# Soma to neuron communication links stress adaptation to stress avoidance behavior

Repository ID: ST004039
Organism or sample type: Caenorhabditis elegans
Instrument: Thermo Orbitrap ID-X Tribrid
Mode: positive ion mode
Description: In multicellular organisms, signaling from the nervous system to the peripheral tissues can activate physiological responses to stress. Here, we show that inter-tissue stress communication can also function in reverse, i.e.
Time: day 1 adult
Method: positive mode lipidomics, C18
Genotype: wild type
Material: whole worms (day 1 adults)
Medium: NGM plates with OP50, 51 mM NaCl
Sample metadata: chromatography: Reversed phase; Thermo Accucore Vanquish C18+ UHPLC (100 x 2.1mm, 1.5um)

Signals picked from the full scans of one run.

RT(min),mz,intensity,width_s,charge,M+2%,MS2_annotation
20.42,938.816,5.1e6,8,1,-,
20.45,920.769,5.3e7,6,1,-,
20.45,888.801,9.4e6,12,1,-,C56H106NO6+
20.45,790.765,3.9e6,6,1,17,
20.45,875.789,3.5e6,6,-,-,
20.45,990.848,2.7e6,12,1,-,
20.50,882.754,8.6e7,6,1,-,
20.50,780.707,3.3e7,6,1,15,C48H94NO6+
20.50,946.785,1.4e7,8,1,-,
20.50,958.786,8.0e6,9,1,-,C62H104NO6+
20.50,850.785,7.2e6,8,1,-,
20.50,952.833,7.1e6,11,1,-,
20.50,706.707,7.0e6,6,1,-,C46H92NO3+
20.50,776.785,6.8e6,9,1,19,
20.50,966.848,6.2e6,11,1,-,
20.52,790.801,4.7e6,6,1,17,
20.55,818.723,5.9e7,14,1,-,
20.55,894.754,5.4e7,14,1,-,
20.55,844.738,4.9e7,11,1,-,TG 50:4; C53H94O6 [M+NH4]+
20.55,902.817,9.9e6,18,1,-,
20.55,914.817,6.0e6,14,1,-,
20.55,964.832,3.8e6,8,1,-,
20.57,928.832,8.8e6,12,1,-,
20.60,908.769,9.1e7,8,1,-,
20.60,806.723,6.8e7,12,1,-,TG 47:2; C50H92O6 [M+NH4]+
20.60,876.801,1.2e7,14,1,-,C55H106NO6+
20.60,768.707,1.1e7,6,1,14,
20.60,978.848,5.9e6,11,1,-,
20.60,838.786,2.8e6,8,1,23,C52H104NO6+
20.62,832.738,6.8e7,9,1,-,TG 49:3; C52H94O6 [M+NH4]+
20.62,870.754,4.5e7,12,1,-,
20.62,992.864,5.9e6,9,1,-,
20.62,940.832,5.0e6,17,1,-,
20.65,858.754,5.9e7,11,1,-,TG 51:4; C54H96O6 [M+NH4]+
20.65,934.785,2.5e7,8,1,-,TG 57:8; C60H100O6 [M+NH4]+
20.65,708.686,9.8e6,6,1,14,
20.65,778.765,7.0e6,6,1,20,
20.65,792.780,4.9e6,9,1,20,
20.65,691.660,3.4e6,6,1,-,
20.65,736.718,3.3e6,6,1,-,
20.68,922.785,5.2e7,6,1,-,
20.68,890.817,1.6e7,12,1,-,
20.68,782.723,1.5e7,5,1,-,TG 45:0; C48H92O6 [M+NH4]+
20.68,954.848,8.1e6,11,1,-,
20.68,948.801,4.9e6,9,1,-,
20.68,950.816,4.0e6,15,-,-,
20.68,852.801,3.7e6,11,1,21,
20.70,820.738,9.4e7,8,1,-,TG 48:2; C51H94O6 [M+NH4]+
20.70,884.770,6.1e7,9,1,-,TG 53:5; C56H98O6 [M+NH4]+
20.70,896.769,5.8e7,8,1,-,
20.70,794.723,5.2e7,6,1,16,
20.70,864.801,9.6e6,8,1,-,
20.70,722.702,6.5e6,5,1,-,C46H92NO4+
20.70,960.801,4.4e6,8,1,-,
20.70,806.796,2.8e6,5,1,-,
20.73,846.754,1.2e8,11,1,-,
20.73,916.832,1.9e7,12,1,-,
20.73,968.864,6.2e6,12,1,-,
20.73,980.864,5.1e6,9,1,-,
20.75,910.785,4.0e7,8,1,-,TG 55:6; C58H100O6 [M+NH4]+
20.75,994.879,3.4e6,9,1,-,
20.78,808.739,9.8e7,6,1,17,
20.78,878.817,1.9e7,9,1,18,
20.78,892.832,1.7e7,9,1,20,
20.78,924.798,1.6e7,15,1,-,
20.80,930.848,1.6e7,14,1,-,
20.80,951.820,2.6e6,15,-,-,
20.83,872.769,1.0e8,9,1,-,
20.83,822.754,4.4e7,14,1,17,TG 48:1; C51H96O6 [M+NH4]+
20.83,956.864,1.1e7,11,1,-,
20.83,942.848,9.5e6,18,1,-,
20.85,936.801,2.1e7,8,1,-,TG 57:7; C60H102O6 [M+NH4]+
20.85,796.739,9.6e6,6,1,14,
20.88,834.754,1.6e8,8,1,-,
20.88,886.785,9.7e7,6,1,-,TG 53:4; C56H100O6 [M+NH4]+
20.88,904.832,2.2e7,17,1,-,C57H110NO6+
20.88,970.879,8.1e6,8,1,-,
20.91,912.801,3.2e7,8,1,-,TG 55:5; C58H102O6 [M+NH4]+
20.91,918.848,2.5e7,9,1,-,
20.91,982.878,3.2e6,17,1,-,
20.93,848.770,1.7e8,6,1,18,TG 50:2; C53H98O6 [M+NH4]+
20.93,932.863,2.1e7,17,1,-,
20.93,810.754,9.1e6,6,1,16,
20.96,860.769,1.2e8,15,1,-,TG 51:3; C54H98O6 [M+NH4]+
20.96,829.798,1.2e7,6,1,-,
20.96,926.816,7.7e6,15,-,-,
20.96,938.814,6.3e6,20,1,-,TG 57:6; C60H104O6 [M+NH4]+
21.01,874.785,1.6e8,8,1,-,
21.01,836.770,5.4e7,8,1,17,
21.01,944.864,2.2e7,9,1,-,
21.01,906.846,9.8e6,18,1,22,
21.03,900.801,4.0e7,12,1,-,
21.03,958.879,2.2e7,8,1,-,
21.03,920.863,8.4e6,15,1,25,
21.06,888.801,1.4e8,12,1,-,TG 53:3; C56H102O6 [M+NH4]+
21.06,927.820,4.9e6,15,-,-,
21.08,914.816,3.7e7,8,1,-,TG 55:4; C58H104O6 [M+NH4]+
21.08,984.895,4.2e6,9,1,-,
21.08,825.774,2.8e6,8,1,-,
21.11,862.785,1.2e8,8,1,-,
